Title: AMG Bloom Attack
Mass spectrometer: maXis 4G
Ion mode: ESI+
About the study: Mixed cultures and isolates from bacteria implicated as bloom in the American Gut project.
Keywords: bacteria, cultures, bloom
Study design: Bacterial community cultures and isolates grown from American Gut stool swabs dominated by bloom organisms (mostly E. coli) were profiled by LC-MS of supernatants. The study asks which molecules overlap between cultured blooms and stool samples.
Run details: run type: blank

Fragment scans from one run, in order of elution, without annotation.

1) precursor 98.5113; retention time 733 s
[86.006,15]|[87.003,67]|[87.070,7]|[88.004,11]|[88.951,12]|[96.008,100]|[97.009,21]

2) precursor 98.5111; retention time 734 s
[78.000,8]|[86.004,4]|[87.003,100]|[87.120,9]|[88.004,8]|[90.948,22]|[96.009,71]|[97.010,6]

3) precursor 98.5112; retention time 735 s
[77.995,8]|[78.945,7]|[80.940,4]|[87.003,100]|[87.094,6]|[88.024,9]|[90.946,6]|[96.009,64]|[96.041,6]|[97.009,7]

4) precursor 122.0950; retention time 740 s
[89.025,8]|[98.951,8]|[99.947,9]|[105.069,100]|[117.957,7]|[122.097,6]

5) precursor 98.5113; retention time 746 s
[77.996,11]|[82.998,13]|[87.003,100]|[89.927,11]|[90.940,5]|[95.012,9]|[96.008,80]

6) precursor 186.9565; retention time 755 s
[105.917,52]|[106.026,33]|[123.947,36]|[128.948,33]|[136.954,73]|[139.118,36]|[144.992,52]|[146.978,45]|[149.011,34]|[150.077,31]|[154.014,30]|[158.136,67]|[159.945,34]|[161.066,47]|[162.075,45]|[162.978,34]|[162.999,30]|[163.940,81]|[163.975,27]|[165.030,36]|[173.078,44]|[173.106,30]|[175.069,58]|[176.062,100]|[181.951,75]|[184.082,80]

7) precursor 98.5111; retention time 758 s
[87.003,67]|[88.072,12]|[96.008,100]

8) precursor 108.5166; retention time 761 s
[87.004,100]|[95.010,8]|[96.007,59]|[99.949,11]|[105.011,4]|[106.031,9]
